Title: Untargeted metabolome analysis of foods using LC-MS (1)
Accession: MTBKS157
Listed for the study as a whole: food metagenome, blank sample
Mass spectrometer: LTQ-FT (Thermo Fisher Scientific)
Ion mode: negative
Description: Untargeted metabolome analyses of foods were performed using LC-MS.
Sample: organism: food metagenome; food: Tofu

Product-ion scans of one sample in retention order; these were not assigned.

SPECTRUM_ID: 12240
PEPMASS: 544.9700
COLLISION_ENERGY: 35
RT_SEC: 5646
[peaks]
481.0472 = 100;
527.5456 = 4
END

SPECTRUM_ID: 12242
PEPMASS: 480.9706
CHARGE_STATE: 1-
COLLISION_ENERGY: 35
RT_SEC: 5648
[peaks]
281.0995 = 100;
331.0414 = 63;
169.0344 = 37;
219.0904 = 27;
462.3433 = 17;
463.2324 = 14;
445.0930 = 12;
230.9987 = 10;
332.0513 = 10;
437.5380 = 9;
449.4877 = 7;
174.9564 = 6;
408.1301 = 5;
282.0506 = 5;
478.4464 = 5;
435.5307 = 4;
322.9150 = 3;
393.4471 = 3
END

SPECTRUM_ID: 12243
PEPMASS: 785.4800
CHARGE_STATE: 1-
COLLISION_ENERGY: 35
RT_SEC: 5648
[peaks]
293.2619 = 100;
454.1995 = 70;
455.3362 = 22;
311.2890 = 22;
294.2261 = 21;
508.3909 = 16;
509.2565 = 11;
749.6635 = 8;
748.6240 = 6;
312.3081 = 5;
439.5121 = 3
END

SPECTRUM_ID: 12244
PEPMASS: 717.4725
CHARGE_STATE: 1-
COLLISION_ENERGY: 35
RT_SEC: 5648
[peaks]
681.4602 = 100;
461.4923 = 71;
296.2658 = 47;
701.2900 = 43;
341.3842 = 40;
615.1622 = 34;
529.3657 = 28;
679.4123 = 27;
518.2540 = 25;
516.1428 = 22;
591.9587 = 20;
281.3384 = 18;
684.2119 = 17;
699.6896 = 15;
643.3123 = 15;
397.2584 = 13;
465.3514 = 12;
587.4232 = 11
END

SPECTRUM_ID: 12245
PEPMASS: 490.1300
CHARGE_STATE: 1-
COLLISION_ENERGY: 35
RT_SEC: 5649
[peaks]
454.2086 = 100;
451.8205 = 3
END

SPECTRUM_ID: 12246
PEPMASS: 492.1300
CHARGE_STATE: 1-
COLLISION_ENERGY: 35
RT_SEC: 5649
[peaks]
456.2090 = 100;
454.2020 = 58;
455.3554 = 26;
475.4404 = 3;
473.3109 = 3;
446.4864 = 3
END

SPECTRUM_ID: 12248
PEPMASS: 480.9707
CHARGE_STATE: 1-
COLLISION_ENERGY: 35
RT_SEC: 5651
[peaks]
331.0123 = 100;
281.0659 = 96;
168.9973 = 57;
219.0821 = 27;
463.3921 = 25;
231.0474 = 13;
462.3117 = 10;
331.9531 = 8;
449.3764 = 7;
282.0320 = 5;
419.4819 = 4;
270.0781 = 3;
434.4753 = 3;
461.2098 = 3;
465.4005 = 3;
427.2426 = 3
END

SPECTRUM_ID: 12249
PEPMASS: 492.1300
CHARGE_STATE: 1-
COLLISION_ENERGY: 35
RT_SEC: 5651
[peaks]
456.2577 = 100;
454.2515 = 52;
455.2896 = 28;
475.3902 = 6;
473.4872 = 4
END

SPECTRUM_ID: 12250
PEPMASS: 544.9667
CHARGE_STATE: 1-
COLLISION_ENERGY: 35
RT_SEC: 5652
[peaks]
481.0869 = 100;
527.4815 = 3
END

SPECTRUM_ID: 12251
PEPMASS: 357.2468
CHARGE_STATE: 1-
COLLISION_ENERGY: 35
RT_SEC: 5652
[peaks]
339.3255 = 100;
341.3805 = 13;
299.3223 = 9;
271.2212 = 5;
312.9921 = 5;
323.3804 = 5;
285.3554 = 5;
215.0593 = 4;
229.1333 = 4;
243.2442 = 4;
199.1047 = 3
END

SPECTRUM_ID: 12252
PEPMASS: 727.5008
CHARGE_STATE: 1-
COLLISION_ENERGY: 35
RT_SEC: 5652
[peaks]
682.1477 = 100;
295.3255 = 44;
684.4038 = 41;
710.4781 = 23;
692.1971 = 22;
690.6042 = 18;
683.4029 = 16;
403.2122 = 13;
524.5047 = 10;
290.2465 = 10;
665.2669 = 10;
687.5400 = 9;
433.1359 = 9;
581.9696 = 9;
326.0733 = 8;
480.3909 = 8;
672.9704 = 7;
539.1240 = 6
END

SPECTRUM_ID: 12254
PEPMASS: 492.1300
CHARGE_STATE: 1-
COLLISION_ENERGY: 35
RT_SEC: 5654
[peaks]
456.2327 = 100;
454.2126 = 48;
455.2606 = 17
END

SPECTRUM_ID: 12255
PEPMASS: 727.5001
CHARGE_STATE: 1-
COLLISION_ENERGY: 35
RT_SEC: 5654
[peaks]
682.0609 = 100;
295.3090 = 97;
466.4269 = 90;
681.2935 = 74;
296.3469 = 62;
682.6988 = 53;
559.7903 = 39;
643.3033 = 38;
403.1451 = 33;
447.1840 = 32;
330.2806 = 29;
329.2613 = 28;
569.3746 = 27;
516.3255 = 25;
255.0612 = 24;
373.7658 = 24;
476.4331 = 21;
652.5956 = 19
END

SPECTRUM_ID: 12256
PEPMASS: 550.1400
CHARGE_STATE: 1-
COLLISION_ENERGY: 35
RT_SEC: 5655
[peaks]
454.1936 = 100;
219.8387 = 58;
514.2958 = 33;
201.9037 = 20;
513.6750 = 10;
532.0702 = 9;
535.1940 = 5;
512.2777 = 4;
478.3579 = 4;
531.3912 = 4;
504.2181 = 3;
506.3287 = 3
END

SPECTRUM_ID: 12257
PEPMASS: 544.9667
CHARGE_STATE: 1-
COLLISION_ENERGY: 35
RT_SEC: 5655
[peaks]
481.1275 = 100;
498.9909 = 4
END

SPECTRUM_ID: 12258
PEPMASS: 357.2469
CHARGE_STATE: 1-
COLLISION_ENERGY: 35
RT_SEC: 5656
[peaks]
339.3341 = 100;
341.3603 = 18;
229.1691 = 11;
323.3236 = 9;
321.2684 = 7;
201.0120 = 7;
299.2534 = 6;
271.3168 = 5;
186.9903 = 4;
297.3466 = 4;
215.1732 = 4;
243.1406 = 4;
257.2793 = 4;
285.3170 = 3
END

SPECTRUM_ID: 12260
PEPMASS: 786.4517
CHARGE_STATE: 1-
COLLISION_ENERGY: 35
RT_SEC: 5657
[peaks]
456.2221 = 100;
455.2503 = 50;
454.2659 = 40;
293.3000 = 18;
294.2348 = 16;
750.4571 = 16;
748.5933 = 13;
749.5073 = 11;
295.2945 = 9;
311.3152 = 8;
279.2939 = 7;
508.4595 = 6;
327.3527 = 6;
312.3550 = 5;
441.3010 = 5;
699.5316 = 4
END

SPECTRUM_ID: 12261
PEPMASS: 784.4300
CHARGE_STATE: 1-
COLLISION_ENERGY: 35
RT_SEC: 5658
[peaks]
454.1895 = 100;
293.3364 = 36;
748.5317 = 26;
311.3273 = 12;
508.4041 = 8;
439.2461 = 5;
295.3563 = 3
END

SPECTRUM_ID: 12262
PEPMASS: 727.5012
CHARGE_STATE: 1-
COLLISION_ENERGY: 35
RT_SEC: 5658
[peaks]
296.2362 = 100;
295.2729 = 98;
682.3521 = 93;
710.3024 = 58;
681.2126 = 39;
647.9127 = 18;
692.2485 = 16;
608.4332 = 16;
660.2726 = 15;
668.7192 = 15;
713.6333 = 14;
620.3199 = 13;
589.2599 = 13;
590.4979 = 13;
471.2896 = 11;
691.4888 = 9;
311.3588 = 8;
576.1595 = 8
END

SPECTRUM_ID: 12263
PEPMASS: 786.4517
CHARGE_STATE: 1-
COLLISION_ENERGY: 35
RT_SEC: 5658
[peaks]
456.2798 = 100;
457.2715 = 35;
279.3240 = 29;
295.3418 = 25;
455.4151 = 22;
327.2493 = 16;
699.4914 = 16;
311.3561 = 15;
293.2108 = 7;
751.6537 = 7;
454.2955 = 7;
294.2457 = 7;
700.7232 = 6;
524.4802 = 5;
476.8535 = 4;
508.5183 = 4;
743.8434 = 4;
749.5545 = 4
END

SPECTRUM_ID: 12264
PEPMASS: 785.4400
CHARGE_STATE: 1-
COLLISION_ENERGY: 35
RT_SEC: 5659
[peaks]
293.2780 = 100;
454.1959 = 93;
311.3800 = 32;
455.3362 = 28;
508.3914 = 15;
748.4520 = 11;
766.6151 = 9;
749.6043 = 8;
490.4324 = 7;
312.3077 = 5;
439.2520 = 4;
509.4449 = 3
END

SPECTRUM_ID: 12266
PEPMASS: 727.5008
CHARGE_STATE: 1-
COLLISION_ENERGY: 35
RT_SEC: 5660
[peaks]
681.2036 = 100;
295.3185 = 54;
329.3499 = 24;
402.9059 = 21;
589.5697 = 19;
369.0660 = 16;
587.9418 = 14;
277.3320 = 12;
383.0128 = 9;
709.3722 = 9;
547.3224 = 8;
597.2454 = 6;
582.1808 = 6;
669.8598 = 6;
311.3557 = 6;
607.4699 = 6;
667.3344 = 5;
539.6125 = 5
END

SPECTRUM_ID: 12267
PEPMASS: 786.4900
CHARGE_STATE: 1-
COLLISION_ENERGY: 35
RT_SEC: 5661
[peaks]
456.2695 = 100;
454.3460 = 25;
750.4970 = 19;
455.3555 = 18;
293.3335 = 13;
294.2661 = 11;
748.3876 = 10;
295.1865 = 10;
311.2782 = 9;
699.5549 = 8;
327.2802 = 7;
312.2359 = 6;
508.3785 = 5;
740.2959 = 4;
476.4545 = 3;
523.9604 = 3
END

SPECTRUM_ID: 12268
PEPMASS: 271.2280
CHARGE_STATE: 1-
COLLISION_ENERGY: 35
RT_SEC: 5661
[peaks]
253.2630 = 100;
227.1541 = 37;
255.2065 = 17;
235.2119 = 13;
209.2513 = 12;
256.1429 = 12;
197.2225 = 6;
113.0214 = 5;
211.0419 = 4;
228.0651 = 4;
166.8441 = 4;
213.9771 = 3;
94.8703 = 3;
129.8427 = 3
END

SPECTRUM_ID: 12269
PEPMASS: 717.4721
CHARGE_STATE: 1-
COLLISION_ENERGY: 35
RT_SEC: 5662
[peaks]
682.5682 = 100;
700.6939 = 62;
673.5600 = 59;
568.5328 = 50;
660.1154 = 48;
276.0060 = 48;
406.8185 = 46;
589.2958 = 44;
633.2953 = 25;
465.3668 = 24;
654.1759 = 23;
476.4044 = 23;
631.9488 = 22;
710.1301 = 22;
417.8956 = 22;
519.9906 = 21;
389.4067 = 19;
226.8991 = 16
END

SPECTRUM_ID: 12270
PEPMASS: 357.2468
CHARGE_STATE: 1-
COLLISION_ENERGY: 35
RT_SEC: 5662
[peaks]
339.2327 = 100;
341.2713 = 17;
297.1578 = 5;
271.2834 = 5;
323.3677 = 4;
215.1703 = 4;
285.3494 = 4;
257.2530 = 4;
243.2473 = 4
END

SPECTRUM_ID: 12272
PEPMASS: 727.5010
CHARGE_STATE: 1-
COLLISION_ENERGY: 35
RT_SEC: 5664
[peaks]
295.2412 = 100;
681.2228 = 96;
369.2329 = 40;
589.5549 = 37;
683.2422 = 23;
680.2568 = 20;
673.5596 = 18;
403.2636 = 17;
329.2619 = 17;
607.5248 = 16;
709.1992 = 16;
707.4250 = 15;
311.3580 = 12;
277.3116 = 10;
428.9730 = 9;
579.4466 = 9;
491.1105 = 8;
691.2115 = 8
END

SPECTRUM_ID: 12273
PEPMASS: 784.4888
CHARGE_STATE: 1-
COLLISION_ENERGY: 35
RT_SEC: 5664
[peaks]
454.2635 = 100;
293.2380 = 38;
748.5123 = 20;
311.3118 = 11;
508.1974 = 7;
439.1320 = 5
END

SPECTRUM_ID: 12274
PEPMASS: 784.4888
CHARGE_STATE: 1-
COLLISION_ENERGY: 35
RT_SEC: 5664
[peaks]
456.3163 = 100;
454.2713 = 29;
455.3044 = 26;
293.2899 = 15;
327.1465 = 15;
294.3555 = 13;
279.3169 = 11;
750.6127 = 10;
748.5659 = 10;
311.3475 = 9;
749.5840 = 6;
312.2700 = 6;
699.5420 = 5;
441.3364 = 4;
508.3207 = 4
END

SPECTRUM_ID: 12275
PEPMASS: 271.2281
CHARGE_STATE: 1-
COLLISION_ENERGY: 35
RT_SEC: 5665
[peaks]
253.1048 = 100;
227.1457 = 42;
211.1478 = 17;
196.9890 = 16;
235.0914 = 14;
191.0302 = 11;
241.1118 = 9;
200.8556 = 8;
251.2504 = 7;
213.1222 = 6;
257.1185 = 6;
243.0452 = 6;
254.9961 = 5;
96.9906 = 4;
173.0730 = 4
END
